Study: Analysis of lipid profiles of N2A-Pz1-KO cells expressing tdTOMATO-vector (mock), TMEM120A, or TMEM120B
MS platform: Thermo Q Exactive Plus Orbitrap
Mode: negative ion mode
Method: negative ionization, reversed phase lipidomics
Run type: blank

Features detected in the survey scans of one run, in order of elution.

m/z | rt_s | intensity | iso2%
343.1759 | 1088 | 1.9e4 | -
625.9187 | 1088 | 1.8e4 | -
517.0286 | 1088 | 2.1e4 | -
239.1289 | 1089 | 6.0e4 | -
283.1551 | 1089 | 1.8e4 | -
623.5731 | 1089 | 2.4e4 | -
239.0955 | 1090 | 5.4e4 | -
368.9304 | 1090 | 4.0e4 | -
212.9883 | 1090 | 2.0e4 | -
273.1343 | 1090 | 1.8e4 | -
243.1965 | 1090 | 1.7e4 | -
214.1893 | 1091 | 2.0e4 | -
510.2889 | 1091 | 2.0e4 | -
283.2278 | 1091 | 2.0e4 | -
239.2017 | 1091 | 1.9e4 | -
503.2053 | 1091 | 1.7e4 | -
475.0002 | 1091 | 1.9e4 | -
708.8957 | 1091 | 1.9e4 | -
573.0727 | 1091 | 1.8e4 | -
464.0149 | 1092 | 2.5e4 | -
304.9712 | 1092 | 2.1e4 | -
407.2832 | 1092 | 1.8e4 | -
405.9242 | 1092 | 1.8e4 | -
374.8794 | 1093 | 1.9e4 | -
269.1757 | 1093 | 1.8e4 | -
407.0067 | 1093 | 1.8e4 | -
208.0112 | 1093 | 1.7e4 | -
279.1634 | 1093 | 3.0e4 | -
775.6147 | 1093 | 2.0e4 | -
384.9969 | 1093 | 1.9e4 | -
548.9126 | 1093 | 1.9e4 | -
264.1604 | 1093 | 1.9e4 | -
348.1539 | 1093 | 1.7e4 | -
433.0446 | 1094 | 2.4e4 | -
694.9576 | 1094 | 2.1e4 | -
599.8727 | 1094 | 1.9e4 | -
301.2171 | 1094 | 1.8e4 | -
202.9398 | 1095 | 3.5e4 | -
257.1757 | 1095 | 2.3e4 | -
286.2022 | 1095 | 2.0e4 | -
418.9371 | 1095 | 1.9e4 | -
258.9310 | 1095 | 1.8e4 | -
343.1759 | 1095 | 2.0e4 | -
257.1394 | 1095 | 1.9e4 | -
583.2448 | 1095 | 1.9e4 | -
503.2054 | 1095 | 1.7e4 | -
487.9271 | 1095 | 1.7e4 | -
299.1490 | 1096 | 2.2e4 | -
482.2577 | 1096 | 2.2e4 | -
344.1272 | 1096 | 2.1e4 | -
307.0271 | 1096 | 2.0e4 | -
464.8500 | 1096 | 1.9e4 | -
368.3612 | 1096 | 1.9e4 | -
316.0597 | 1096 | 1.7e4 | -
239.1288 | 1096 | 6.5e4 | -
239.0954 | 1096 | 5.3e4 | -
264.1604 | 1096 | 2.1e4 | -
493.8659 | 1096 | 2.0e4 | -
201.9408 | 1097 | 2.8e4 | -
281.9818 | 1097 | 1.7e4 | -
245.1029 | 1097 | 1.9e4 | -
434.8648 | 1097 | 1.8e4 | -
314.0601 | 1098 | 1.7e4 | -
287.0394 | 1098 | 1.7e4 | -
285.0829 | 1098 | 2.3e4 | -
216.9557 | 1098 | 2.3e4 | -
626.8918 | 1098 | 1.8e4 | -
328.9785 | 1098 | 1.8e4 | -
465.0158 | 1099 | 2.2e4 | -
264.0300 | 1099 | 1.8e4 | -
214.1448 | 1099 | 1.8e4 | -
310.9718 | 1099 | 1.8e4 | -
298.2466 | 1099 | 1.8e4 | -
408.1904 | 1099 | 2.7e4 | -
239.1288 | 1100 | 5.2e4 | -
225.0242 | 1100 | 1.8e4 | -
261.0025 | 1101 | 3.0e4 | -
491.0694 | 1101 | 2.4e4 | -
541.3378 | 1101 | 2.1e4 | -
229.1808 | 1101 | 2.0e4 | -
446.9814 | 1101 | 2.0e4 | -
257.1393 | 1101 | 1.9e4 | -
489.8977 | 1101 | 1.8e4 | -
402.9497 | 1101 | 3.1e4 | -
221.8523 | 1101 | 2.2e4 | -
213.0768 | 1101 | 2.1e4 | -
295.8196 | 1101 | 1.8e4 | -
425.3633 | 1102 | 2.4e4 | -
455.9944 | 1102 | 1.9e4 | -
239.0951 | 1102 | 4.0e4 | -
383.0125 | 1102 | 1.9e4 | -
238.9688 | 1103 | 1.9e4 | -
422.9371 | 1103 | 1.9e4 | -
294.9501 | 1103 | 1.9e4 | -
493.8657 | 1103 | 1.9e4 | -
349.8575 | 1103 | 1.8e4 | -
368.3612 | 1103 | 1.8e4 | -
544.9656 | 1103 | 2.6e4 | -
213.1132 | 1103 | 2.3e4 | -
532.0476 | 1103 | 1.8e4 | -
508.9971 | 1103 | 1.7e4 | -
418.9370 | 1104 | 2.3e4 | -
259.1185 | 1104 | 2.1e4 | -
426.8889 | 1104 | 1.9e4 | -
284.0294 | 1104 | 1.8e4 | -
239.1288 | 1104 | 5.6e4 | -
239.0955 | 1104 | 4.5e4 | -
624.9556 | 1104 | 1.9e4 | -
213.0380 | 1105 | 3.5e4 | -
299.1489 | 1105 | 2.2e4 | -
212.9472 | 1105 | 2.1e4 | -
407.0067 | 1105 | 2.0e4 | -
257.9472 | 1105 | 1.8e4 | -
482.2971 | 1105 | 1.8e4 | -
788.9769 | 1105 | 2.3e4 | -
201.1496 | 1105 | 2.1e4 | -
523.3307 | 1105 | 1.8e4 | -
454.9904 | 1106 | 4.0e4 | -
552.9067 | 1106 | 2.8e4 | -
615.9285 | 1106 | 2.4e4 | -
303.9723 | 1106 | 2.3e4 | -
412.3429 | 1106 | 2.1e4 | -
453.0194 | 1106 | 2.1e4 | -
317.8670 | 1106 | 2.0e4 | -
300.9732 | 1106 | 1.8e4 | -
315.1810 | 1106 | 1.8e4 | -
483.2181 | 1106 | 1.7e4 | -
427.9716 | 1106 | 7.0e4 | -
212.9108 | 1106 | 1.8e4 | -
320.9014 | 1107 | 2.4e4 | -
212.9883 | 1107 | 2.0e4 | -
371.0164 | 1108 | 2.3e4 | -
373.9913 | 1108 | 2.1e4 | -
429.8768 | 1109 | 1.7e4 | -
675.0649 | 1109 | 2.2e4 | -
262.8830 | 1109 | 2.0e4 | -
343.9974 | 1109 | 1.7e4 | -
378.9942 | 1110 | 1.9e4 | -
536.9932 | 1110 | 1.8e4 | -
253.1445 | 1110 | 3.2e4 | -
279.1270 | 1110 | 1.9e4 | -
775.6148 | 1110 | 1.8e4 | -
248.0799 | 1111 | 1.8e4 | -
303.1447 | 1111 | 1.7e4 | -
213.0150 | 1111 | 2.3e4 | -
489.8977 | 1111 | 2.1e4 | -
426.8889 | 1111 | 2.1e4 | -
229.1808 | 1111 | 1.7e4 | -
290.9845 | 1112 | 2.8e4 | -
231.1237 | 1112 | 1.9e4 | -
225.1859 | 1112 | 1.8e4 | -
383.0124 | 1112 | 2.2e4 | -
343.1759 | 1112 | 2.0e4 | -
293.0283 | 1112 | 1.9e4 | -
258.9310 | 1113 | 2.1e4 | -
309.2045 | 1113 | 2.0e4 | -
229.1080 | 1113 | 1.9e4 | -
313.1751 | 1113 | 1.8e4 | -
418.3252 | 1113 | 2.1e4 | -
235.9791 | 1114 | 2.0e4 | -
264.0300 | 1114 | 1.9e4 | -
304.9712 | 1114 | 1.9e4 | -
213.1132 | 1114 | 1.8e4 | -
405.0097 | 1115 | 5.8e4 | -
319.8641 | 1115 | 2.4e4 | -
493.8659 | 1115 | 2.2e4 | -
371.9049 | 1115 | 2.3e4 | -
407.0067 | 1115 | 1.8e4 | -
313.2382 | 1116 | 2.7e4 | -
373.2745 | 1116 | 2.1e4 | -
389.2694 | 1116 | 1.8e4 | -
321.9241 | 1116 | 1.7e4 | -
239.0955 | 1116 | 6.6e4 | -
239.1288 | 1117 | 8.0e4 | -
529.9617 | 1117 | 2.3e4 | -
433.0446 | 1117 | 2.3e4 | -
397.1583 | 1117 | 2.2e4 | -
403.2639 | 1117 | 3.6e4 | -
428.2860 | 1117 | 3.3e4 | -
510.2889 | 1118 | 2.1e4 | -
508.9971 | 1118 | 1.9e4 | -
651.9119 | 1118 | 3.7e4 | -
253.1445 | 1118 | 2.8e4 | -
212.9108 | 1118 | 2.0e4 | -
571.9904 | 1118 | 1.8e4 | -
470.0322 | 1119 | 2.1e4 | -
498.1702 | 1119 | 2.4e4 | -
429.8767 | 1119 | 1.9e4 | -
348.2752 | 1120 | 3.2e4 | -
264.1604 | 1120 | 2.5e4 | -
301.0094 | 1120 | 1.9e4 | -
369.3007 | 1120 | 2.6e4 | -
453.0192 | 1120 | 2.1e4 | -
384.9969 | 1121 | 2.4e4 | -
444.9726 | 1121 | 2.4e4 | -
289.0133 | 1121 | 2.2e4 | -
387.0036 | 1121 | 2.0e4 | -
269.1757 | 1121 | 1.8e4 | -
351.2513 | 1121 | 3.4e4 | -
474.9779 | 1121 | 2.5e4 | -
225.0242 | 1121 | 2.4e4 | -
212.9883 | 1121 | 2.0e4 | -
307.0271 | 1121 | 1.9e4 | -
236.9467 | 1121 | 1.8e4 | -
258.9310 | 1121 | 1.8e4 | -
423.4203 | 1121 | 1.7e4 | -
489.9871 | 1122 | 2.3e4 | -
243.1236 | 1122 | 2.0e4 | -
239.0899 | 1122 | 1.8e4 | -
304.9712 | 1122 | 2.0e4 | -
266.9628 | 1122 | 1.9e4 | -
405.2231 | 1122 | 1.7e4 | -
313.0610 | 1123 | 2.0e4 | -
626.8919 | 1123 | 2.0e4 | -
529.2589 | 1123 | 1.8e4 | -
503.2054 | 1123 | 2.4e4 | -
257.0041 | 1123 | 1.9e4 | -
391.0037 | 1123 | 1.7e4 | -
314.0601 | 1124 | 2.1e4 | -
571.9902 | 1124 | 2.0e4 | -
464.8500 | 1124 | 2.0e4 | -
583.2447 | 1124 | 2.0e4 | -
299.1489 | 1124 | 1.8e4 | -
371.0163 | 1124 | 2.6e4 | -
285.2069 | 1124 | 1.9e4 | -
428.3379 | 1124 | 1.7e4 | -
475.0300 | 1125 | 2.4e4 | -
465.0157 | 1125 | 1.9e4 | -
253.1056 | 1125 | 1.8e4 | -
512.0604 | 1125 | 1.7e4 | -
239.1288 | 1125 | 6.1e4 | -
227.0925 | 1125 | 2.1e4 | -
219.8552 | 1125 | 1.9e4 | -
694.9577 | 1125 | 1.8e4 | -
341.2226 | 1126 | 2.4e4 | -
469.2026 | 1126 | 2.3e4 | -
279.1634 | 1126 | 3.7e4 | -
256.9340 | 1126 | 2.8e4 | -
387.0037 | 1126 | 2.1e4 | -
455.9943 | 1126 | 2.1e4 | -
319.8641 | 1126 | 2.0e4 | -
234.1580 | 1126 | 1.8e4 | -
327.1907 | 1126 | 1.8e4 | -
383.0125 | 1127 | 2.8e4 | -
343.1759 | 1127 | 2.1e4 | -
213.0149 | 1127 | 2.0e4 | -
511.9713 | 1127 | 1.8e4 | -
321.2102 | 1127 | 1.8e4 | -
510.2889 | 1128 | 2.1e4 | -
470.0324 | 1128 | 1.9e4 | -
343.9973 | 1129 | 2.3e4 | -
327.2539 | 1129 | 1.8e4 | -
402.9999 | 1129 | 2.2e4 | -
212.9472 | 1129 | 2.1e4 | -
221.8523 | 1129 | 1.9e4 | -
273.0979 | 1129 | 1.8e4 | -
591.2886 | 1130 | 2.2e4 | -
243.0360 | 1130 | 2.1e4 | -
320.9014 | 1130 | 2.1e4 | -
259.1185 | 1130 | 2.0e4 | -
503.2055 | 1130 | 2.0e4 | -
422.2063 | 1130 | 1.8e4 | -
407.2831 | 1130 | 2.0e4 | -
348.1540 | 1130 | 1.8e4 | -
539.5037 | 1130 | 1.8e4 | -
239.1288 | 1131 | 5.4e4 | -
239.0953 | 1131 | 4.1e4 | -
301.0094 | 1131 | 2.1e4 | -
313.1913 | 1131 | 1.9e4 | -
461.1589 | 1131 | 1.9e4 | -
258.9310 | 1131 | 1.9e4 | -
283.2278 | 1131 | 1.8e4 | -
407.0067 | 1131 | 1.8e4 | -
242.9800 | 1131 | 1.9e4 | -
294.9501 | 1131 | 1.8e4 | -
214.1448 | 1132 | 2.2e4 | -
484.9526 | 1132 | 2.0e4 | -
517.0285 | 1132 | 2.0e4 | -
625.9185 | 1132 | 1.9e4 | -
225.1859 | 1132 | 1.7e4 | -
267.1601 | 1132 | 2.6e4 | -
548.9125 | 1132 | 2.3e4 | -
212.9108 | 1132 | 2.0e4 | -
391.0037 | 1132 | 1.8e4 | -
775.6147 | 1132 | 1.8e4 | -
541.3379 | 1133 | 2.0e4 | -
245.1029 | 1133 | 1.8e4 | -
301.2172 | 1133 | 1.8e4 | -
217.1080 | 1133 | 1.7e4 | -
346.8830 | 1133 | 2.0e4 | -
321.2102 | 1133 | 1.9e4 | -
212.9883 | 1133 | 1.8e4 | -
510.2889 | 1133 | 1.7e4 | -
418.3252 | 1134 | 2.6e4 | -
544.9654 | 1134 | 2.1e4 | -
208.0112 | 1134 | 1.7e4 | -
300.9731 | 1134 | 1.7e4 | -
239.1288 | 1134 | 5.3e4 | -
285.9500 | 1134 | 1.9e4 | -
265.9626 | 1134 | 1.7e4 | -
425.3633 | 1135 | 2.2e4 | -
317.8670 | 1135 | 2.1e4 | -
432.0497 | 1135 | 1.9e4 | -
235.9791 | 1135 | 1.8e4 | -
708.8958 | 1135 | 1.7e4 | -
296.9912 | 1135 | 1.9e4 | -
373.9914 | 1135 | 1.8e4 | -
596.0344 | 1136 | 2.6e4 | -
227.1289 | 1136 | 1.9e4 | -
482.2577 | 1136 | 1.9e4 | -
233.0430 | 1136 | 1.9e4 | -
627.9481 | 1136 | 1.8e4 | -
378.9942 | 1136 | 1.7e4 | -
371.0163 | 1137 | 2.4e4 | -
201.0768 | 1137 | 2.1e4 | -
213.0150 | 1137 | 2.0e4 | -
285.0829 | 1137 | 1.9e4 | -
504.2162 | 1137 | 1.9e4 | -
279.1271 | 1137 | 1.8e4 | -
239.0244 | 1138 | 1.9e4 | -
429.8768 | 1138 | 1.7e4 | -
239.1287 | 1138 | 6.2e4 | -
299.1489 | 1138 | 2.2e4 | -
373.2745 | 1138 | 1.9e4 | -
236.9467 | 1138 | 1.9e4 | -
626.8917 | 1138 | 1.8e4 | -
389.2694 | 1139 | 2.3e4 | -
201.1496 | 1139 | 1.8e4 | -
320.9466 | 1140 | 3.0e4 | -
316.0598 | 1140 | 2.0e4 | -
425.9115 | 1140 | 1.9e4 | -
321.9241 | 1140 | 1.8e4 | -
583.2448 | 1140 | 2.2e4 | -
489.9871 | 1140 | 1.8e4 | -
409.1663 | 1141 | 3.3e4 | -
239.9871 | 1141 | 1.8e4 | -
498.9694 | 1141 | 2.8e4 | -
426.0002 | 1141 | 1.9e4 | -
209.0794 | 1141 | 1.8e4 | -
234.1580 | 1141 | 1.7e4 | -
485.9301 | 1142 | 3.2e4 | -
267.1601 | 1142 | 2.0e4 | -
295.8196 | 1142 | 1.9e4 | -
343.9974 | 1142 | 1.8e4 | -
708.8958 | 1142 | 1.8e4 | -
675.0647 | 1143 | 2.2e4 | -
363.9847 | 1143 | 1.7e4 | -
289.0134 | 1143 | 2.5e4 | -
649.9529 | 1143 | 2.1e4 | -
623.5731 | 1144 | 2.6e4 | -
517.0287 | 1144 | 2.2e4 | -
301.2171 | 1144 | 1.9e4 | -
239.2016 | 1144 | 1.8e4 | -
595.5414 | 1144 | 2.3e4 | -
285.9500 | 1144 | 2.2e4 | -
243.1965 | 1144 | 2.0e4 | -
293.0283 | 1144 | 2.0e4 | -
341.1285 | 1144 | 1.9e4 | -
239.1288 | 1145 | 6.0e4 | -
254.2206 | 1145 | 2.5e4 | -
407.0067 | 1145 | 2.1e4 | -
253.1057 | 1145 | 1.9e4 | -
317.8670 | 1145 | 1.7e4 | -
340.2102 | 1146 | 3.9e4 | -
294.9501 | 1146 | 2.2e4 | -
215.9217 | 1146 | 7.4e4 | -
239.0955 | 1146 | 6.1e4 | -
503.2053 | 1146 | 2.0e4 | -
320.9015 | 1146 | 1.9e4 | -
319.8641 | 1146 | 1.8e4 | -
239.1288 | 1147 | 6.3e4 | -
241.1081 | 1147 | 3.1e4 | -
482.9555 | 1147 | 3.0e4 | -
225.0242 | 1147 | 2.5e4 | -
403.0000 | 1147 | 2.0e4 | -
299.2225 | 1147 | 3.2e4 | -
426.8889 | 1147 | 1.9e4 | -
453.0194 | 1148 | 1.8e4 | -
418.3253 | 1149 | 1.9e4 | -
341.2694 | 1149 | 1.8e4 | -
229.1807 | 1149 | 1.7e4 | -
200.9609 | 1150 | 1.8e4 | -
221.8523 | 1150 | 1.8e4 | -
213.1132 | 1150 | 2.5e4 | -
343.1759 | 1150 | 2.0e4 | -
373.2745 | 1150 | 2.0e4 | -
301.2170 | 1150 | 1.8e4 | -
313.0610 | 1151 | 1.9e4 | -
429.8769 | 1151 | 1.9e4 | -
649.9531 | 1151 | 1.7e4 | -
264.1604 | 1151 | 2.4e4 | -
371.0164 | 1151 | 2.0e4 | -
405.2231 | 1151 | 1.9e4 | -
303.1448 | 1151 | 1.9e4 | -
512.9489 | 1152 | 2.2e4 | -
201.0768 | 1152 | 2.0e4 | -
512.0604 | 1152 | 1.9e4 | -
341.1086 | 1152 | 1.8e4 | -
319.8641 | 1152 | 2.2e4 | -
239.2016 | 1152 | 2.1e4 | -
